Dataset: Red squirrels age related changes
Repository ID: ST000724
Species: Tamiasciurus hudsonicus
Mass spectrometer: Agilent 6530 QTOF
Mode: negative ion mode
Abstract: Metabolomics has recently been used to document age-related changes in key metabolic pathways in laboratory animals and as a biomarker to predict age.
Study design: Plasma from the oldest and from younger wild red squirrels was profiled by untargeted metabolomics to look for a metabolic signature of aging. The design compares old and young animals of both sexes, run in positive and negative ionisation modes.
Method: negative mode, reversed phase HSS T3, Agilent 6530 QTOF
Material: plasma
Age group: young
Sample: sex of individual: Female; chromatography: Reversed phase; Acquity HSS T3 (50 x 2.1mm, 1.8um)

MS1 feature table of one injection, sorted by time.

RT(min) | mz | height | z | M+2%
23.98 | 159.947 | 1.9e3 | - | -
23.98 | 334.953 | 1.3e3 | - | -
23.98 | 115.956 | 1.3e3 | - | -
23.99 | 950.493 | 2.4e3 | 1 | 49
23.99 | 349.948 | 1.5e3 | - | -
23.99 | 759.563 | 1.1e3 | 1 | -
23.99 | 972.476 | 1.0e3 | 1 | 69
24.00 | 882.504 | 4.8e3 | 1 | 45
24.00 | 736.496 | 2.7e3 | 1 | -
24.00 | 954.506 | 2.3e3 | - | -
24.00 | 910.491 | 1.2e3 | - | -
24.01 | 348.948 | 3.8e3 | - | -
24.01 | 187.941 | 1.2e3 | - | -
24.01 | 330.888 | 1.1e3 | - | -
24.02 | 231.931 | 4.6e3 | - | -
24.02 | 363.947 | 2.0e3 | - | -
24.02 | 102.945 | 2.0e3 | - | -
24.02 | 171.947 | 1.8e3 | - | -
24.02 | 209.919 | 1.4e3 | - | -
24.02 | 953.522 | 1.1e3 | - | -
24.02 | 193.942 | 9.7e2 | - | -
24.03 | 338.912 | 1.0e3 | - | -
24.04 | 207.924 | 3.5e3 | - | -
24.04 | 203.972 | 3.4e3 | - | -
24.04 | 481.332 | 2.4e3 | 1 | 49
24.04 | 184.898 | 1.6e3 | - | -
24.04 | 338.907 | 1.5e3 | - | -
24.04 | 255.233 | 1.5e3 | - | -
24.04 | 128.880 | 1.3e3 | - | -
24.04 | 164.925 | 1.3e3 | - | -
24.04 | 283.265 | 1.2e3 | - | -
24.04 | 215.958 | 1.2e3 | - | -
24.04 | 854.564 | 1.1e3 | - | -
24.05 | 192.929 | 4.2e3 | - | -
24.05 | 138.896 | 2.3e3 | - | -
24.05 | 898.560 | 2.2e3 | 1 | -
24.05 | 383.354 | 1.0e3 | - | -
24.06 | 428.187 | 1.9e3 | - | -
24.06 | 790.528 | 1.7e3 | - | -
24.06 | 456.219 | 1.4e3 | - | -
24.06 | 802.552 | 1.6e3 | 1 | -
24.07 | 945.511 | 1.8e3 | 1 | -
24.08 | 807.526 | 2.6e3 | - | -
24.08 | 820.566 | 2.1e3 | 1 | -
24.08 | 507.273 | 2.0e3 | - | -
24.08 | 836.543 | 1.5e3 | 1 | -
24.08 | 895.503 | 1.4e3 | - | -
24.08 | 580.495 | 1.3e3 | - | -
24.09 | 459.348 | 2.6e3 | 1 | -
24.09 | 819.505 | 1.2e3 | - | -
24.09 | 773.535 | 1.0e3 | - | -
24.10 | 834.522 | 5.0e3 | 1 | -
24.10 | 877.526 | 3.3e3 | 1 | 23
24.10 | 687.544 | 2.0e3 | 1 | 17
24.10 | 720.518 | 1.1e3 | - | -
24.11 | 805.526 | 5.8e3 | 1 | -
24.11 | 951.528 | 2.5e3 | - | -
24.11 | 786.511 | 1.2e3 | 1 | -
24.12 | 873.513 | 2.6e3 | - | -
24.12 | 942.542 | 2.1e3 | 1 | -
24.12 | 941.499 | 1.3e3 | - | -
24.12 | 901.514 | 1.1e3 | 1 | -
24.12 | 808.531 | 1.1e3 | 1 | -
24.13 | 138.895 | 1.0e3 | - | -
24.14 | 163.898 | 3.6e3 | - | -
24.14 | 136.896 | 1.9e3 | - | -
24.14 | 207.925 | 1.8e3 | - | -
24.14 | 864.538 | 1.6e3 | 1 | 61
24.14 | 160.841 | 1.0e3 | - | -
24.15 | 590.491 | 2.1e3 | 1 | 52
24.15 | 880.534 | 1.7e3 | 1 | -
24.15 | 165.897 | 1.3e3 | - | -
24.15 | 255.235 | 1.1e3 | - | -
24.16 | 986.534 | 5.0e3 | 1 | 22
24.16 | 908.520 | 3.3e3 | 1 | 50
24.16 | 600.520 | 3.2e3 | 1 | -
24.16 | 119.908 | 2.6e3 | - | -
24.16 | 348.948 | 2.2e3 | - | -
24.16 | 102.944 | 1.4e3 | - | -
24.16 | 980.515 | 1.6e3 | 1 | -
24.17 | 595.378 | 2.7e3 | 1 | 47
24.17 | 778.520 | 1.4e3 | - | -
24.17 | 179.055 | 1.4e3 | - | -
24.18 | 605.407 | 1.0e3 | - | -
24.19 | 512.281 | 5.2e3 | 1 | 15
24.19 | 598.506 | 1.4e3 | 1 | -
24.19 | 526.260 | 1.3e3 | 1 | -
24.20 | 568.494 | 2.5e3 | 1 | -
24.21 | 781.584 | 4.4e3 | 1 | 47
24.21 | 385.332 | 1.3e3 | - | -
24.21 | 485.258 | 1.2e3 | - | -
24.21 | 439.251 | 1.1e3 | - | -
24.21 | 442.254 | 1.0e3 | - | -
24.21 | 744.546 | 1.2e3 | 1 | -
24.21 | 982.746 | 1.1e3 | 1 | 33
24.22 | 685.527 | 1.3e3 | - | -
24.23 | 720.498 | 2.3e3 | 1 | -
24.23 | 806.499 | 1.1e3 | - | -
24.24 | 930.503 | 1.3e3 | 1 | -
24.24 | 497.336 | 9.7e2 | - | -
24.26 | 936.520 | 3.6e3 | 1 | -
24.26 | 858.514 | 3.3e3 | 1 | 45
24.26 | 998.493 | 1.0e3 | 1 | -
24.26 | 926.497 | 1.3e3 | 1 | 47
24.27 | 119.908 | 2.7e3 | - | -
24.27 | 487.305 | 1.7e3 | - | -
24.27 | 841.558 | 1.5e3 | - | -
24.27 | 165.895 | 1.3e3 | - | -
24.27 | 842.550 | 1.2e3 | 1 | -
24.28 | 163.897 | 4.4e3 | - | -
24.28 | 365.343 | 4.3e3 | 1 | -
24.28 | 362.946 | 4.0e3 | 1 | 16
24.28 | 348.946 | 2.5e3 | 1 | -
24.28 | 538.297 | 2.0e3 | - | -
24.28 | 207.923 | 1.9e3 | - | -
24.28 | 428.187 | 1.4e3 | 1 | -
24.28 | 838.561 | 1.2e3 | 1 | -
24.28 | 456.217 | 1.1e3 | - | -
24.28 | 738.616 | 1.0e3 | - | -
24.29 | 900.568 | 1.8e3 | 1 | -
24.29 | 376.926 | 1.5e3 | 1 | 36
24.29 | 953.522 | 1.2e3 | - | -
24.29 | 352.916 | 1.2e3 | - | -
24.29 | 121.905 | 1.1e3 | - | -
24.30 | 776.545 | 4.2e3 | 1 | -
24.30 | 962.536 | 3.9e3 | 1 | 24
24.30 | 884.520 | 3.0e3 | - | -
24.30 | 136.896 | 1.8e3 | - | -
24.30 | 952.506 | 1.4e3 | - | -
24.31 | 203.972 | 2.8e3 | 1 | -
24.31 | 956.520 | 2.0e3 | - | -
24.31 | 810.564 | 1.3e3 | 1 | 47
24.31 | 132.941 | 1.0e3 | - | -
24.32 | 698.912 | 1.8e3 | - | -
24.33 | 740.535 | 2.7e3 | - | -
24.33 | 976.498 | 1.0e3 | 1 | -
24.34 | 732.499 | 1.9e3 | 1 | -
24.35 | 134.869 | 2.3e3 | - | -
24.35 | 980.514 | 1.4e3 | - | -
24.36 | 986.535 | 2.8e3 | 1 | 27
24.36 | 944.562 | 2.1e3 | 1 | 28
24.36 | 908.519 | 2.1e3 | 1 | 55
24.36 | 866.555 | 1.6e3 | 1 | -
24.36 | 866.548 | 2.1e3 | 1 | -
24.36 | 752.557 | 1.0e3 | 1 | -
24.37 | 844.541 | 1.3e3 | 1 | -
24.38 | 913.517 | 1.2e3 | 1 | -
24.38 | 838.545 | 9.8e2 | - | -
24.39 | 957.521 | 1.1e3 | - | -
24.41 | 912.515 | 1.7e3 | - | -
24.41 | 708.498 | 4.3e3 | 1 | -
24.44 | 710.512 | 1.6e3 | 1 | -
24.46 | 889.549 | 1.6e3 | - | -
24.46 | 744.552 | 1.4e3 | - | -
24.46 | 773.535 | 2.5e3 | - | -
24.46 | 806.564 | 2.0e3 | - | -
24.46 | 305.179 | 1.7e3 | - | -
24.46 | 148.932 | 1.4e3 | - | -
24.47 | 609.395 | 2.5e3 | 1 | 39
24.47 | 333.211 | 1.6e3 | - | -
24.47 | 761.558 | 1.0e3 | - | -
24.48 | 877.586 | 2.3e3 | - | -
24.48 | 619.425 | 2.0e3 | 1 | -
24.49 | 572.481 | 4.9e3 | 1 | 38
24.49 | 782.497 | 1.4e3 | 1 | -
24.50 | 726.510 | 3.6e3 | 1 | -
24.50 | 860.522 | 1.9e3 | - | -
24.51 | 932.519 | 1.3e3 | 1 | 33
24.51 | 938.532 | 2.9e3 | 1 | 23
24.51 | 862.545 | 2.4e3 | - | -
24.51 | 439.415 | 1.8e3 | 1 | -
24.51 | 817.545 | 1.3e3 | - | -
24.51 | 164.926 | 1.1e3 | - | -
24.52 | 836.580 | 3.1e3 | 1 | 22
24.52 | 115.956 | 1.6e3 | - | -
24.52 | 194.926 | 9.7e2 | - | -
24.53 | 102.941 | 1.5e3 | - | -
24.54 | 353.342 | 3.7e3 | 1 | -
24.54 | 231.931 | 2.6e3 | - | -
24.54 | 988.552 | 1.9e3 | 1 | -
24.54 | 421.329 | 1.6e3 | - | -
24.54 | 910.537 | 1.6e3 | 1 | -
24.54 | 482.271 | 9.7e2 | 1 | -
24.55 | 159.947 | 1.7e3 | - | -
24.55 | 749.536 | 1.2e3 | 1 | -
24.55 | 982.532 | 1.2e3 | 1 | -
24.56 | 790.555 | 3.2e3 | 1 | -
24.56 | 776.534 | 1.6e3 | 1 | -
24.56 | 832.526 | 1.6e3 | - | -
24.58 | 147.927 | 1.5e3 | - | -
24.59 | 724.530 | 2.6e3 | 1 | 24
24.59 | 786.566 | 1.5e3 | 1 | -
24.60 | 670.563 | 1.1e3 | - | -
24.61 | 698.514 | 2.9e3 | 1 | 12
24.61 | 914.523 | 1.8e3 | 1 | 28
24.64 | 902.589 | 2.2e3 | 1 | -
24.64 | 958.536 | 1.6e3 | - | -
24.64 | 242.943 | 1.2e3 | - | -
24.65 | 864.575 | 4.1e3 | 1 | -
24.65 | 964.552 | 3.3e3 | 1 | 21
24.65 | 218.953 | 2.6e3 | - | -
24.66 | 958.543 | 1.0e3 | - | -
24.67 | 526.277 | 3.6e3 | - | -
24.67 | 473.401 | 2.1e3 | 1 | -
24.67 | 598.496 | 2.1e3 | - | -
24.68 | 608.527 | 5.1e3 | 1 | 15
24.68 | 920.564 | 4.7e3 | 1 | -
24.68 | 504.251 | 4.4e3 | 1 | 30
24.68 | 132.868 | 2.7e3 | - | -
24.69 | 744.554 | 4.1e3 | - | -
24.69 | 421.226 | 3.7e3 | 1 | -
24.69 | 911.566 | 3.6e3 | - | -
24.69 | 128.950 | 3.5e3 | - | -
24.69 | 132.941 | 2.9e3 | - | -
24.69 | 173.958 | 2.8e3 | - | -
24.69 | 221.947 | 2.5e3 | - | -
24.69 | 794.564 | 2.1e3 | 1 | -
24.69 | 403.164 | 1.6e3 | - | -
24.69 | 913.560 | 1.5e3 | - | -
24.69 | 377.272 | 1.3e3 | - | -
24.69 | 621.307 | 1.2e3 | - | -
24.69 | 307.195 | 1.1e3 | - | -
24.69 | 568.247 | 1.0e3 | - | -
24.70 | 734.513 | 5.9e3 | 1 | -
24.70 | 647.446 | 5.7e3 | 1 | 42
24.70 | 486.278 | 5.1e3 | - | -
24.70 | 883.538 | 4.1e3 | - | -
24.70 | 906.595 | 3.2e3 | 1 | -
24.70 | 483.273 | 2.9e3 | - | -
24.70 | 798.598 | 2.8e3 | - | -
24.70 | 339.200 | 2.8e3 | 1 | -
24.70 | 323.220 | 2.6e3 | - | -
24.70 | 136.896 | 2.2e3 | - | -
24.70 | 518.288 | 2.1e3 | - | -
24.70 | 190.928 | 2.1e3 | - | -
24.70 | 180.898 | 1.9e3 | - | -
24.70 | 800.552 | 1.9e3 | 1 | -
24.70 | 530.274 | 1.8e3 | - | -
24.70 | 142.929 | 1.7e3 | - | -
24.70 | 225.062 | 1.5e3 | - | -
24.70 | 788.536 | 1.5e3 | - | -
24.70 | 507.268 | 1.5e3 | - | -
24.70 | 194.924 | 1.4e3 | - | -
24.70 | 899.566 | 1.4e3 | - | -
24.70 | 337.206 | 1.3e3 | - | -
24.70 | 500.296 | 1.3e3 | - | -
24.70 | 576.276 | 1.3e3 | - | -
24.70 | 799.578 | 1.3e3 | - | -
24.70 | 797.544 | 1.2e3 | - | -
24.70 | 850.567 | 1.2e3 | - | -
24.70 | 433.210 | 1.1e3 | - | -
24.70 | 621.303 | 1.1e3 | - | -
24.70 | 182.898 | 1.1e3 | - | -
24.70 | 692.537 | 1.1e3 | - | -
24.71 | 562.297 | 4.0e3 | 1 | -
24.71 | 736.525 | 3.9e3 | 1 | 78
24.71 | 110.976 | 3.5e3 | - | -
24.71 | 760.530 | 3.4e3 | 1 | 73
24.71 | 179.056 | 3.3e3 | - | -
24.71 | 255.233 | 2.8e3 | - | -
24.71 | 946.578 | 2.7e3 | 1 | 24
24.71 | 283.263 | 2.6e3 | - | -
24.71 | 148.931 | 2.3e3 | - | -
24.71 | 391.288 | 1.9e3 | 1 | -
24.71 | 714.513 | 1.9e3 | - | -
24.71 | 654.567 | 1.8e3 | 1 | -
24.71 | 789.554 | 1.8e3 | - | -
24.71 | 916.618 | 1.8e3 | 1 | -
24.71 | 751.539 | 1.7e3 | - | -
24.71 | 659.490 | 1.7e3 | - | -
24.71 | 822.547 | 1.5e3 | - | -
24.71 | 469.323 | 1.2e3 | - | -
24.71 | 215.033 | 1.2e3 | - | -
24.71 | 170.872 | 1.2e3 | - | -
24.71 | 478.297 | 9.7e2 | - | -
24.71 | 134.893 | 4.0e3 | - | -
24.71 | 868.563 | 3.9e3 | 1 | 67
24.71 | 870.444 | 3.5e3 | 1 | 48
24.71 | 98.939 | 2.9e3 | - | -
24.71 | 512.283 | 2.8e3 | - | -
24.71 | 756.551 | 2.6e3 | 1 | 35
24.71 | 351.251 | 2.6e3 | 1 | -
24.71 | 869.563 | 2.2e3 | - | -
24.71 | 431.193 | 1.7e3 | 1 | -
24.71 | 716.532 | 1.6e3 | 1 | 38
24.71 | 914.514 | 1.6e3 | - | -
24.71 | 947.575 | 1.4e3 | 1 | -
24.71 | 895.570 | 1.1e3 | - | -
24.71 | 531.271 | 1.1e3 | - | -
24.71 | 781.552 | 1.1e3 | - | -
24.71 | 849.572 | 9.7e2 | - | -
24.72 | 763.561 | 2.4e3 | - | -
24.72 | 566.250 | 2.4e3 | - | -
24.72 | 691.535 | 2.1e3 | - | -
24.72 | 836.568 | 1.9e3 | 1 | -
24.72 | 513.282 | 1.7e3 | - | -
24.72 | 745.554 | 1.7e3 | - | -
24.72 | 591.460 | 1.4e3 | 1 | -
24.72 | 563.296 | 1.4e3 | - | -
24.72 | 293.178 | 1.3e3 | - | -
24.72 | 705.549 | 1.3e3 | - | -
24.72 | 207.967 | 1.2e3 | - | -
24.73 | 908.568 | 4.9e3 | 1 | 24
24.73 | 134.866 | 3.0e3 | - | -
24.73 | 738.620 | 2.7e3 | 1 | -
24.73 | 552.268 | 2.1e3 | - | -
24.73 | 118.925 | 1.5e3 | - | -
24.73 | 851.623 | 1.4e3 | - | -
24.73 | 690.512 | 1.4e3 | - | -
24.73 | 489.294 | 1.2e3 | - | -
24.74 | 174.955 | 4.0e3 | - | -
24.75 | 628.552 | 3.7e3 | 1 | -
24.76 | 844.563 | 4.3e3 | 1 | 89
24.76 | 786.568 | 1.6e3 | 1 | -
24.76 | 990.563 | 1.1e3 | - | -
24.77 | 884.561 | 5.8e3 | - | -
24.77 | 922.580 | 4.7e3 | 1 | -
24.77 | 952.551 | 1.3e3 | 1 | -
24.78 | 171.944 | 1.2e3 | - | -
24.78 | 348.956 | 9.7e2 | - | -
24.79 | 806.551 | 4.0e3 | 1 | -
24.79 | 769.553 | 9.8e2 | - | -
24.81 | 710.514 | 3.0e3 | 1 | -
24.82 | 596.525 | 4.4e3 | 1 | 9
24.82 | 736.526 | 1.7e3 | 1 | -
24.82 | 836.583 | 1.2e3 | 1 | 52
24.82 | 754.542 | 1.1e3 | 1 | -
24.83 | 914.521 | 2.0e3 | 1 | -
24.84 | 712.526 | 2.4e3 | - | -
24.84 | 713.545 | 1.8e3 | 1 | -
24.84 | 958.532 | 1.5e3 | 1 | -
24.85 | 808.517 | 2.8e3 | 1 | -
24.86 | 801.610 | 4.1e3 | - | -
24.86 | 134.865 | 2.3e3 | - | -
24.86 | 134.888 | 1.5e3 | - | -
24.86 | 802.592 | 2.3e3 | 1 | -
24.89 | 136.893 | 1.1e3 | - | -
24.89 | 935.540 | 1.0e3 | - | -
24.90 | 788.582 | 5.0e3 | 1 | -
24.90 | 890.526 | 2.4e3 | - | -
24.90 | 857.543 | 2.0e3 | - | -
24.91 | 700.529 | 4.5e3 | 1 | 14
24.91 | 725.532 | 5.3e3 | 1 | 12
24.91 | 515.289 | 3.8e3 | 1 | 38
24.91 | 934.537 | 2.0e3 | - | -
24.91 | 837.646 | 1.4e3 | - | -
24.92 | 862.554 | 4.0e3 | - | -
24.92 | 891.529 | 1.5e3 | - | -
24.92 | 468.289 | 1.3e3 | - | -
24.92 | 403.333 | 1.0e3 | - | -
24.93 | 864.545 | 1.5e3 | 1 | -
24.93 | 467.284 | 1.5e3 | - | -
24.93 | 876.517 | 1.1e3 | - | -
24.93 | 215.958 | 1.0e3 | - | -
24.94 | 940.549 | 3.9e3 | 1 | 24
24.94 | 824.579 | 3.2e3 | 1 | 29
24.94 | 554.292 | 2.4e3 | 1 | -
24.94 | 171.946 | 1.4e3 | - | -
24.94 | 802.571 | 1.3e3 | - | -
24.94 | 798.551 | 1.1e3 | 1 | -
24.94 | 486.258 | 1.1e3 | - | -
24.95 | 824.585 | 2.5e3 | 1 | 37
24.95 | 487.300 | 1.1e3 | - | -
24.96 | 203.973 | 2.2e3 | - | -
24.96 | 165.895 | 1.3e3 | - | -
24.96 | 164.926 | 1.3e3 | - | -
24.96 | 884.541 | 1.1e3 | - | -
24.96 | 777.606 | 1.1e3 | - | -
24.96 | 163.898 | 3.6e3 | - | -
24.96 | 119.909 | 2.8e3 | - | -
24.96 | 827.622 | 1.3e3 | - | -
24.97 | 231.931 | 2.9e3 | - | -
24.97 | 117.929 | 1.1e3 | - | -
24.97 | 121.904 | 1.1e3 | - | -
24.98 | 906.585 | 2.6e3 | 1 | 23
24.99 | 936.552 | 2.3e3 | 1 | -
24.99 | 964.540 | 1.6e3 | 1 | -
24.99 | 348.952 | 1.4e3 | - | -
24.99 | 376.925 | 1.0e3 | - | -
25.00 | 159.949 | 2.1e3 | - | -
25.01 | 858.533 | 3.0e3 | - | -
25.01 | 362.946 | 2.7e3 | 1 | -
25.01 | 102.948 | 1.3e3 | - | -
25.01 | 232.929 | 9.9e2 | - | -
25.01 | 134.891 | 1.8e3 | - | -
25.01 | 883.539 | 1.6e3 | - | -
25.01 | 882.600 | 1.5e3 | - | -
25.01 | 904.603 | 1.3e3 | 1 | -
25.01 | 233.029 | 9.7e2 | - | -
25.02 | 814.594 | 5.1e3 | 1 | -
25.02 | 898.578 | 5.0e3 | 1 | 21
25.02 | 789.611 | 4.5e3 | - | -
25.02 | 966.554 | 1.3e3 | 1 | 52
25.02 | 862.555 | 1.2e3 | - | -
25.03 | 842.592 | 3.7e3 | 1 | -
25.03 | 990.565 | 1.8e3 | - | -
25.03 | 912.556 | 1.8e3 | 1 | 57
25.03 | 866.590 | 1.7e3 | 1 | -
25.03 | 816.569 | 1.4e3 | - | -
25.03 | 672.579 | 1.4e3 | 1 | -
